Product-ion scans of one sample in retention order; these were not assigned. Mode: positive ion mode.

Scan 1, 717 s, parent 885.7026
• m/z 226.9488 (I 87)
• m/z 265.9614 (I 79)
• m/z 294.9377 (I 92)
• m/z 447.9077 (I 50)
• m/z 479.3022 (I 41)
• m/z 595.8648 (I 43)
• m/z 616.5052 (I 54)
• m/z 695.7583 (I 44)
• m/z 750.8972 (I 50)
• m/z 806.5726 (I 51)
• m/z 815.5113 (I 100)
• m/z 881.7380 (I 44)
• m/z 883.7222 (I 60)
• m/z 883.8145 (I 44)

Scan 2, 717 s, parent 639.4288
• m/z 129.9846 (I 98)
• m/z 186.0894 (I 64)
• m/z 200.0977 (I 65)
• m/z 226.9479 (I 64)
• m/z 277.0302 (I 68)
• m/z 283.2582 (I 88)
• m/z 329.2163 (I 60)
• m/z 474.2084 (I 65)
• m/z 533.4574 (I 67)
• m/z 553.3018 (I 68)
• m/z 569.3184 (I 100)
• m/z 570.3170 (I 91)
• m/z 601.8043 (I 92)
• m/z 637.3653 (I 87)

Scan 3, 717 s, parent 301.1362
• m/z 165.0190 (I 59)
• m/z 209.7776 (I 51)
• m/z 236.0568 (I 51)
• m/z 257.0953 (I 57)
• m/z 283.1711 (I 100)
• m/z 284.1898 (I 62)
• m/z 298.2099 (I 52)
• m/z 298.6876 (I 74)
• m/z 299.0962 (I 35)
• m/z 299.1455 (I 70)
• m/z 299.1830 (I 56)
• m/z 299.2105 (I 56)

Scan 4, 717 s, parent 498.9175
• m/z 115.1002 (I 12)
• m/z 158.9635 (I 17)
• m/z 226.7631 (I 12)
• m/z 226.9501 (I 100)
• m/z 327.2195 (I 12)
• m/z 362.9291 (I 27)
• m/z 435.1952 (I 12)
• m/z 455.3116 (I 12)
• m/z 463.2834 (I 13)
• m/z 464.2733 (I 12)
• m/z 485.3385 (I 12)
• m/z 497.2281 (I 12)
• m/z 497.2622 (I 12)
• m/z 497.3116 (I 26)

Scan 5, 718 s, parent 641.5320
• m/z 160.1138 (I 5)
• m/z 214.1169 (I 6)
• m/z 283.2657 (I 6)
• m/z 353.0502 (I 6)
• m/z 366.3753 (I 7)
• m/z 459.2685 (I 5)
• m/z 473.2120 (I 6)
• m/z 474.2081 (I 5)
• m/z 515.2824 (I 6)
• m/z 532.4694 (I 7)
• m/z 595.3250 (I 5)
• m/z 626.7250 (I 5)
• m/z 639.2137 (I 6)
• m/z 639.4078 (I 100)

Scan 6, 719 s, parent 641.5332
• m/z 158.9817 (I 6)
• m/z 268.9660 (I 6)
• m/z 339.3051 (I 6)
• m/z 360.6910 (I 5)
• m/z 375.9628 (I 6)
• m/z 427.4498 (I 6)
• m/z 566.7866 (I 7)
• m/z 573.4071 (I 7)
• m/z 594.7167 (I 6)
• m/z 627.0493 (I 5)
• m/z 638.4944 (I 8)
• m/z 638.9017 (I 7)
• m/z 639.4094 (I 100)
• m/z 639.8726 (I 5)

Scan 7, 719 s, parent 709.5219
• m/z 122.0958 (I 8)
• m/z 197.9794 (I 9)
• m/z 341.2926 (I 8)
• m/z 464.5237 (I 9)
• m/z 641.5132 (I 100)
• m/z 642.5154 (I 45)
• m/z 642.5768 (I 8)
• m/z 643.5948 (I 13)
• m/z 667.2321 (I 13)
• m/z 686.4201 (I 9)
• m/z 706.0051 (I 8)
• m/z 706.5425 (I 9)
• m/z 707.4635 (I 16)
• m/z 709.5320 (I 9)

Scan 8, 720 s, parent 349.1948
• m/z 133.0867 (I 52)
• m/z 165.1652 (I 44)
• m/z 165.8972 (I 52)
• m/z 191.0676 (I 64)
• m/z 216.0104 (I 50)
• m/z 241.1434 (I 54)
• m/z 241.8576 (I 66)
• m/z 274.1820 (I 45)
• m/z 289.1693 (I 47)
• m/z 304.2638 (I 52)
• m/z 306.3321 (I 44)
• m/z 343.3574 (I 48)
• m/z 347.1340 (I 100)
• m/z 347.1654 (I 54)

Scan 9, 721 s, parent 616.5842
• m/z 95.0852 (I 26)
• m/z 150.0538 (I 20)
• m/z 236.2396 (I 100)
• m/z 314.3896 (I 20)
• m/z 339.2886 (I 39)
• m/z 422.2254 (I 21)
• m/z 551.3527 (I 22)
• m/z 570.3346 (I 22)
• m/z 584.5859 (I 20)
• m/z 586.3718 (I 22)
• m/z 602.5919 (I 38)
• m/z 613.3398 (I 76)
• m/z 614.1779 (I 22)
• m/z 614.7252 (I 21)

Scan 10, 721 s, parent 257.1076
• m/z 113.9488 (I 74)
• m/z 129.0938 (I 45)
• m/z 145.9827 (I 47)
• m/z 155.1905 (I 51)
• m/z 167.0883 (I 49)
• m/z 180.0417 (I 54)
• m/z 184.1114 (I 51)
• m/z 187.1962 (I 49)
• m/z 239.1511 (I 100)
• m/z 240.1527 (I 42)
• m/z 255.1825 (I 42)
• m/z 255.2461 (I 63)

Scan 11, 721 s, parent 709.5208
• m/z 193.1166 (I 9)
• m/z 349.2700 (I 9)
• m/z 369.3569 (I 8)
• m/z 376.8619 (I 8)
• m/z 405.9235 (I 8)
• m/z 414.2955 (I 9)
• m/z 471.0293 (I 9)
• m/z 639.4149 (I 11)
• m/z 641.5136 (I 100)
• m/z 642.5150 (I 72)
• m/z 642.5791 (I 22)
• m/z 643.5166 (I 12)
• m/z 669.2341 (I 8)
• m/z 707.4713 (I 11)

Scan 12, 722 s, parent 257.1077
• m/z 133.0843 (I 48)
• m/z 144.0755 (I 60)
• m/z 167.0827 (I 58)
• m/z 177.1092 (I 54)
• m/z 182.1003 (I 49)
• m/z 187.0763 (I 54)
• m/z 215.1310 (I 61)
• m/z 216.8327 (I 52)
• m/z 232.2702 (I 45)
• m/z 239.1546 (I 48)
• m/z 240.1864 (I 60)
• m/z 241.1833 (I 58)
• m/z 255.1187 (I 59)
• m/z 255.1569 (I 100)

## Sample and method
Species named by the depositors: Homo sapiens
Instrument: maXis
Preparation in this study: Samples extracted with ethyl acetate or methanol; analysed by LC-MS/MS on a maXis qTOF instrument.
Clinical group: cystic fibrosis
Extract: ethyl acetate
Dataset: Lung cysticFibrosis tandemMS
